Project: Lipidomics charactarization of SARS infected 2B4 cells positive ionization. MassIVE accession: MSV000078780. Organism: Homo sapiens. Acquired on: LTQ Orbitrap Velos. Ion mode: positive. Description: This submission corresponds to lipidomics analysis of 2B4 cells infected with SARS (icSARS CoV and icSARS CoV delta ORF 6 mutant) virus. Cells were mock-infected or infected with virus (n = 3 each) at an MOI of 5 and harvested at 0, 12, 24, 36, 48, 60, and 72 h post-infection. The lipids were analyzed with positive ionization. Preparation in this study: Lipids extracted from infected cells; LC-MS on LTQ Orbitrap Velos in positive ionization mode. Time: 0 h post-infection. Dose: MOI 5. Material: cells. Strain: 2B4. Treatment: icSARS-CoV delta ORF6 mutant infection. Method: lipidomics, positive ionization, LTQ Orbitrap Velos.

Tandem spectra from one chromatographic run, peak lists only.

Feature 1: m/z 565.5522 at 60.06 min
# DOMINANT
309.2796
# MAJOR
253.2060,297.2546,291.2593
# MINOR
169.0958,183.1089,197.1373,155.0800,141.0576,239.1611,127.0696,113.0482
# TRACE
211.1173,281.2360,257.2356,547.4828,548.4499,151.1482,137.1131,165.2129,123.0635,337.3033

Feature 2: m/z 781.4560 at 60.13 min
# DOMINANT
407.3675
# MAJOR
389.3651
# MINOR
764.4548,656.6528,339.9596,721.4714
# TRACE
657.6469,763.7642,392.2925,722.5153,183.9953,640.5966,420.2880,393.3403,421.2933,390.2617,627.5132,762.5782

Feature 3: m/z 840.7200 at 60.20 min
# DOMINANT
660.6793
# MAJOR
659.6828,678.6851
# MINOR
781.6436,655.5760,677.7219,658.6857,780.6440,662.6857
# TRACE
661.7158,676.6754,648.7233,782.6125,822.7051,293.2636,292.2305,793.5852,647.6891

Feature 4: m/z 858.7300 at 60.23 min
# DOMINANT
840.7052,184.0100
# MAJOR
717.6642,282.9735,673.6165
# MINOR
815.5892,799.5499,771.6163,577.5991,841.6718,599.5223,696.6961,816.6921,474.3993,184.9918
# TRACE
674.5932,800.5302,678.7490,716.6601,772.6249,651.5467,823.7037

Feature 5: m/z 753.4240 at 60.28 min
# DOMINANT
379.3165,392.2655,393.2711
# MAJOR
361.2899,735.6227,736.3957
# MINOR
362.2253,612.5624,339.9390,364.2127,390.3111,365.2410
# TRACE
389.3162,697.4880,734.6185,710.6074,709.5037,391.2862,694.4358,628.6830

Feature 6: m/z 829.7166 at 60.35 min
# DOMINANT
184.0080
# MINOR
811.6923,688.6556
# TRACE
771.5428,630.5851,667.7464,185.0266

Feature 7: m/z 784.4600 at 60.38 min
# DOMINANT
408.4011
# MAJOR
184.0300,767.2563,390.3779,407.4436
# MINOR
409.4369,410.4606,725.5624,724.5457,341.9410,392.3842,391.4593
# TRACE
643.6641,339.8807,723.8631,600.5786,599.5440,601.5167,446.3705,393.3550,341.0483,342.9570

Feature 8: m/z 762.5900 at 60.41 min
# DOMINANT
184.0205
# MAJOR
577.5586
# MINOR
185.0075
# TRACE
186.0081,621.5854,378.2151

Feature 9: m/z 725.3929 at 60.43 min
# DOMINANT
364.2372,365.2623
# MAJOR
666.5353,707.5726,351.3231
# MINOR
362.2734,361.2753,708.4166
# TRACE
627.6114,339.9636,682.5693,601.5889,584.6238,542.5851,669.6514,266.2872

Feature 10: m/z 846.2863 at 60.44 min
# DOMINANT
184.0725
# MAJOR
221.0832,225.0418
# MINOR
239.0937,149.0441,299.0601,281.0496,295.1017,185.0762
# TRACE
167.0546,236.0281,355.0680,227.0209,369.1192,209.0102,186.0769

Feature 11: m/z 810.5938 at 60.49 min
# DOMINANT
630.6285
# MAJOR
183.9742,751.5258,648.5866
# MINOR
625.5178,537.4750,632.6237,627.6362
# TRACE
767.5754,551.5084,752.5408,669.6027,618.6554,793.5565,264.1723,750.5281,792.5511,523.4374,436.4875,384.4061,184.8054,565.4359

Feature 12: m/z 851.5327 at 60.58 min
# DOMINANT
792.6251
# MAJOR
834.5529,791.6137,652.5264,577.5261,578.5126
# MINOR
710.6759,576.5265,551.4836,809.6894,184.0502,793.6136,833.5185,552.5448
# TRACE
580.6080,711.7551,579.6361,553.5540,816.7790,807.6641,783.6979,668.6472

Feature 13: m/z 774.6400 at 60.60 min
# DOMINANT
184.0139
# MINOR
633.5848,390.2677,731.4831
# TRACE
184.8672,756.5690,385.2666,589.6304,732.5732

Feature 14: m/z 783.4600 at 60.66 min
# DOMINANT
407.3843,409.3936
# MAJOR
766.2855,408.4075,723.4720,389.3954,391.3779
# MINOR
724.4837,390.3907,184.0211,339.9678,341.9498
# TRACE
599.5478,340.9736,764.9268,600.4973,293.2787

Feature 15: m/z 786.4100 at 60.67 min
# DOMINANT
184.0046
# MAJOR
392.2679
# MINOR
395.3433,448.3477,768.6555
# TRACE
420.2771,726.4993,184.8632,474.3359,601.5208,364.2255,645.5706,339.2558

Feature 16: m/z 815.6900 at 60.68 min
# DOMINANT
184.0186
# MINOR
797.7264,630.6541
# TRACE
674.6651

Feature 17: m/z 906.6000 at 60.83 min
# DOMINANT
184.0136
# MAJOR
765.7957
# MINOR
646.5808,847.5627,888.6058,184.9980,889.6521,770.5859,355.1644,723.6794,605.6403,429.1773
# TRACE
620.3500,821.5604,607.6810,606.5165,579.5124,819.5974,341.3749,761.6568,848.6971,592.6736

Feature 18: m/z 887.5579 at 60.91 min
# DOMINANT
627.5558
# MAJOR
282.9616
# MINOR
605.5658
# TRACE
869.6296,341.2907,626.7212,645.6451,343.2358,603.3491,269.2803,628.4910

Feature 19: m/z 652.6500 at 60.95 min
# DOMINANT
634.6682
# MINOR
635.5309,341.3075
# TRACE
633.7630,369.2656,385.4308,367.3261,342.2947,597.4342,267.2151,171.0493,313.3289,185.0820,159.0965,285.2175,201.1067,213.1527,295.2478,384.4306,284.2800,636.4301,199.2018

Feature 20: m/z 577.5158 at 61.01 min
# DOMINANT
577.5123
# MAJOR
265.2103
# MINOR
239.1668,321.2389
# TRACE
503.5594,247.1777,559.4747,237.1728,149.0788,135.0193,137.0748,568.8290,151.0741,123.0213,560.3907,165.1251,219.1927,313.2264,521.4929,121.0715,341.3482,267.2781

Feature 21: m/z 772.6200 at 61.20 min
# DOMINANT
183.9926
# MINOR
631.5595,729.5093
# TRACE
754.6099,755.6135,184.8440,504.3766,578.3868,713.5740,730.5841,460.3265,600.5255,194.9437,434.3835

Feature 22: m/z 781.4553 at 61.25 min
# DOMINANT
407.3914
# MAJOR
389.3635,764.2943
# MINOR
339.9750
# TRACE
721.5945,392.2915,722.5615,656.7341,420.2799,393.3430,640.5627,657.7222,390.2801,421.3107,184.0863

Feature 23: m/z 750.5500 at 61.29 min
# DOMINANT
364.2289,390.2589
# MAJOR
387.2603,732.5389
# MINOR
392.2672,361.2187,609.5552
# TRACE
365.2049,183.9921,359.2485,707.5001,626.5480,366.2459,266.2686,386.2542,184.9887

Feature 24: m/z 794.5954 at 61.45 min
# DOMINANT
653.5560,184.0138
# MINOR
735.5126,523.4791,614.6332
# TRACE
738.6163,670.6713,776.6597,521.4506,549.5649,264.2451,777.5592,495.4254,537.5400,551.5187,609.5876,535.5651,632.6985,184.9967,648.6767,652.7479,736.4684

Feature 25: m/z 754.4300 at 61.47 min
# DOMINANT
695.4510,392.2699,613.5235
# MAJOR
380.3555,393.2739,737.4191,736.5107,362.3198
# MINOR
363.2440,394.2472,379.3323,571.4769,364.2094,698.5840
# TRACE
361.2997,339.9643,711.5375,183.9767,391.2471,365.3126,509.4985,697.5401

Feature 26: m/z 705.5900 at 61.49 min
# DOMINANT
183.9820
# MINOR
579.3367,687.5912
# TRACE
184.9512,705.5945,186.0052

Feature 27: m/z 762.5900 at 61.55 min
# DOMINANT
183.9809
# MAJOR
577.5129,621.5888
# MINOR
184.9855
# TRACE
186.0029,744.5254,378.2666

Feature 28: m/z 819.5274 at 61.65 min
# DOMINANT
463.4276
# MAJOR
445.4465,183.9949
# MINOR
634.5718,321.9580,802.6123
# TRACE
801.8557,185.0022,678.6486,759.6118,800.7068,695.6550,760.5555,673.6881

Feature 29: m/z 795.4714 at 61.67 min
# DOMINANT
184.0106,655.5898
# MAJOR
737.5571,422.4395,523.4529,404.4329
# MINOR
779.4789,421.3914,551.4999,537.4902,340.0499,403.4419,736.5305,778.6068
# TRACE
459.2310,616.6332,753.5133,184.9547,613.6159,681.5847,777.6218,495.4883

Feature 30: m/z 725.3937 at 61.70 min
# DOMINANT
364.2169,365.2135
# MAJOR
666.4844,351.3200,707.5667
# MINOR
362.2563,361.2250,708.3499
# TRACE
627.5273,333.3010,339.9407,706.8820,601.5494,682.4777,584.5134,254.0446,716.9759,266.2141

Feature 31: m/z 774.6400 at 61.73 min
# DOMINANT
183.9975
# MINOR
633.5831,390.2303,731.5037
# TRACE
385.2228,589.5300,756.5777,184.9209,732.6274

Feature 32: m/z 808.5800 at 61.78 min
# DOMINANT
749.5132,184.0088
# MINOR
537.4830,625.5508,750.5303,628.5571,667.6339,790.4687,535.4622
# TRACE
791.4843,448.3401,549.5591,765.6868,623.4866,420.3262,577.5588,392.3387,646.6066,654.5452,523.5048,626.5803,551.4462

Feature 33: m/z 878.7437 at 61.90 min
# DOMINANT
603.5127
# MAJOR
579.4490
# MINOR
861.7014,819.6135
# TRACE
605.5081,860.9885,184.0601,577.5362

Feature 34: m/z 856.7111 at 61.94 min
# DOMINANT
184.0098
# MINOR
715.6658
# TRACE
601.4409,575.5149,838.5779,797.5722,769.4907,839.5843,599.6166,281.0880,592.5399,184.8502,796.6115,580.5146,770.4722,673.6508

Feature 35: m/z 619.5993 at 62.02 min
# DOMINANT
363.3265
# MAJOR
345.3422
# MINOR
391.3921,373.4206
# TRACE
297.2270,247.2292,233.2303,149.0859,601.5136,261.2215,177.0763,219.1792,135.0742,205.1944,289.3162,163.0941,137.0403,191.1089,151.0582,179.1477,165.0674,263.2689

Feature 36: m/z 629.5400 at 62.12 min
# DOMINANT
341.2670
# MAJOR
342.2972
# MINOR
345.2606,343.2794
# TRACE
271.1726,289.2206,267.2198,555.5436,264.2474,611.5507,327.3174,201.1837,612.5683,269.2771,163.0968,159.1448,346.2690,205.1820,270.2168,175.0862,203.1480,339.3020

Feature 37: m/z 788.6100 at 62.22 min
# DOMINANT
183.9858
# MAJOR
603.5318
# MINOR
647.6131
# TRACE
184.9855,729.3952,770.5823

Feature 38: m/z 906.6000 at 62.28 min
# DOMINANT
183.9714
# MAJOR
847.6310
# MINOR
646.6050,765.7914,888.5782,605.6367,821.5983,624.5452,577.4916,606.6870,889.9360,770.5350
# TRACE
283.1670,607.6248,604.6608,594.6127,429.0421,632.0460,889.2342,635.8007,623.4903,633.7352

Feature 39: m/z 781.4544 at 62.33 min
# DOMINANT
407.4059
# MAJOR
389.3835,764.4373
# MINOR
722.4813,721.4798,339.9488,763.7533,392.2776,640.5688,184.0056
# TRACE
393.2783,627.5335,420.2668,421.3134,390.3024,657.7040,656.7013,597.6052,746.7622,598.4979,737.6329,510.4532

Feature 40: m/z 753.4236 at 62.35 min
# DOMINANT
392.2703,379.3331,393.2715
# MAJOR
361.2991,736.3820,735.5965
# MINOR
362.2485,612.5768,364.2420,339.9796,365.2670,697.6159,390.2399
# TRACE
389.3345,710.5555,734.8184,709.6113,391.3362,694.6246,611.7265,379.9382,655.5786

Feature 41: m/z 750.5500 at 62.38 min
# DOMINANT
364.2435,390.2620
# MAJOR
387.2621,732.5460
# MINOR
392.2690,361.2483,609.5012
# TRACE
365.2975,184.0236,359.1956,626.5787,707.5800,266.3297,366.2670,386.2305,733.5458

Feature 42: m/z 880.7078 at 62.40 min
# DOMINANT
184.0038
# MAJOR
880.7163,739.6757
# MINOR
821.6385,621.4880,579.5040,605.6212,863.6173,604.5850,607.6284,793.4302
# TRACE
578.5196,862.7067,581.5771,286.9025,606.6613,282.9407,594.5380,624.5754,580.4825,820.7029,577.4810

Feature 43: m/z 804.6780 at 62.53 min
# DOMINANT
605.5443,183.9954
# MINOR
745.5084,663.6534,533.4579,619.5735
# TRACE
547.4781,786.5901,420.3919,184.9346,746.5222,787.6866,561.4922,621.6215,385.3132,519.4832,507.4611

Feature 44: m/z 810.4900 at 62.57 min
# DOMINANT
436.4448
# MAJOR
418.4305,435.4373
# MINOR
793.3327,417.4456,339.9880
# TRACE
630.7303,183.9979,340.9960,751.5333

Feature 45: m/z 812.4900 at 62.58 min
# DOMINANT
627.5549
# MAJOR
436.4548
# MINOR
418.4340,438.4309,435.4698,795.5389,437.4574,184.0121
# TRACE
420.4432,631.7327,752.5654,417.4324,725.5913,605.6542,208.0354,794.8850,342.0003,649.6043,419.4767,714.6313,339.9281,341.1389

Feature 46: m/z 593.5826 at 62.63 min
# DOMINANT
337.2971
# MAJOR
281.2433,319.3099,297.2326,211.1616,197.1865
# MINOR
183.1266,225.1786,239.1959,169.1437,141.1200,155.0890,584.8782,309.2491,127.0606,113.0751,575.4932
# TRACE
585.5018,365.4126,257.2199,327.3802,310.2818

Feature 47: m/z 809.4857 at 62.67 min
# DOMINANT
435.4440
# MAJOR
417.4299
# MINOR
792.5446,339.9674
# TRACE
791.7721

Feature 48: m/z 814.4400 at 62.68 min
# DOMINANT
629.5382
# MAJOR
183.9803,476.3476,392.2280
# MINOR
796.6611,420.3081,423.3082
# TRACE
628.5538,339.2129,390.2581,797.6223,755.5750,673.5260,795.7269,364.2584,754.5563,448.3730,395.3569,627.6039,207.8819,451.4276,418.3620

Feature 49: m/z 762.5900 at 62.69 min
# DOMINANT
184.0042
# MAJOR
577.5208
# MINOR
184.9880,621.5635
# TRACE
185.9956,378.2244,744.5107

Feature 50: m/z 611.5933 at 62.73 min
# DOMINANT
283.2049,284.1877,611.5905
# MAJOR
593.5648,356.0184,355.0246
# MINOR
357.0416,312.2385,311.2526,307.2673,255.1820,313.1995,256.1560,594.5356,244.1469
# TRACE
298.2402,285.3052,339.3478,340.3876,555.3408,269.2256,281.2099

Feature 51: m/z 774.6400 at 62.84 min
# DOMINANT
184.0103
# MINOR
390.2252,633.5453,731.5212
# TRACE
385.2464,756.6170,732.5225,589.5401,184.9565,757.6373,651.5865

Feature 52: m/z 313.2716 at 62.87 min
# DOMINANT
257.1831,239.1741
# MINOR
109.1215,95.1273,97.1071,123.0735,81.0535,295.2058,137.0624,221.2264
# TRACE
151.1384,85.1023,165.1546,125.0851,267.1662,111.1372,205.0585,139.1598,281.2059,296.1012,149.1373,240.1076

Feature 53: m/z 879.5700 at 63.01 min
# DOMINANT
820.6140
# MINOR
862.6539,578.5317,606.5609,819.6888,184.0030,580.5842,579.5663,738.6407,605.5422,604.6664,861.6458,577.4858
# TRACE
794.4329,748.6412,603.6499,607.5478,793.5026,534.4780,792.5968,762.6578,608.6494

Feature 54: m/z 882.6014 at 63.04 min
# DOMINANT
622.4781,183.9887
# MAJOR
741.7111,795.4952
# MINOR
621.5170,823.7036,623.5647,282.9834,287.0058,600.6319,865.6324,306.0536,839.5757,864.9528,864.3241
# TRACE
480.5823,339.9641,797.5733,599.5089,580.5980,847.2662,822.9510

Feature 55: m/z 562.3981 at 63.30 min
# DOMINANT
544.5089
# MAJOR
545.4464
# MINOR
554.1561,526.5566,279.3289,426.4389,520.5142
# TRACE
478.3511,236.2309,551.1474,475.2596,552.4051,305.2546,527.3195,380.1756,265.3288,503.5098,255.1991,340.2270,256.2828,264.2469,252.2988

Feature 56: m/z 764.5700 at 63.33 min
# DOMINANT
623.5152
# MAJOR
579.5437,493.4172,184.0048
# MINOR
521.4603,378.3193,519.4124,549.5101,705.5786,605.5618,185.0917
# TRACE
746.6666,387.2589,747.6658,495.5009,577.5897,491.4933,547.5845,467.4803,186.0562,721.5444,507.4636

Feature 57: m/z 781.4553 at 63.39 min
# DOMINANT
407.3840
# MAJOR
389.3605
# MINOR
764.4655,722.4630,721.4887,510.4305,640.6587,392.2734,763.7274,393.3248,509.4595,184.0046,339.9767,627.5483
# TRACE
421.3645,522.5075,538.5518,536.4991,524.4423,420.2771,656.6658,521.5002

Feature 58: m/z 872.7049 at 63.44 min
# DOMINANT
183.9896
# MINOR
687.6119,872.7119
# TRACE
855.8165,575.5518,601.5796,608.5114,757.5279,771.5611,612.5627,854.7610,813.5447,573.5387,599.5851

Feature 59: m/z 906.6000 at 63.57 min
# DOMINANT
631.6517,579.5246
# MAJOR
184.0301,889.7722,646.5948,607.5584,847.6524,770.6001,821.7083
# MINOR
633.6689,888.9782,605.6708,888.2612,635.6318,624.6299,782.7294,604.5446,819.5620,878.0315,645.5213,622.4521
# TRACE
284.1097

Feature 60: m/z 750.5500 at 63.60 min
# DOMINANT
364.2274,390.2526
# MAJOR
387.2701,732.5689
# MINOR
392.2557,361.2421,609.5584
# TRACE
359.2353,365.2354,184.0577,626.5673,707.5544,386.2541,266.2542,366.2901

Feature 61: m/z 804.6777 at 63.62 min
# DOMINANT
605.5297,183.9719
# MINOR
745.4591,619.5393,663.5735
# TRACE
533.4233,786.5529,420.2867,746.4981,184.8077,787.6818,804.6686,547.4446,621.4677,385.2923,519.4020,561.5048,507.4382,418.3894

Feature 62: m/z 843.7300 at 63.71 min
# DOMINANT
184.0198
# MAJOR
825.7054
# MINOR
826.7034,505.2003
# TRACE
459.2341,658.6195,496.4288,497.4509,785.6183,506.2905,729.4786,498.4023,572.4772,548.4636,784.5507,689.6543,808.7008,598.5479

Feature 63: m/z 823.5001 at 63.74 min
# DOMINANT
449.4418
# MAJOR
431.4589
# MINOR
183.9933,806.5861,805.7686,552.5306,339.9057,550.5219,549.5459,551.5888
# TRACE
523.5079,763.5682,524.4618,764.6354,577.5428,682.6789,638.5957,578.5373,804.8454,495.4680,485.3403,538.5197
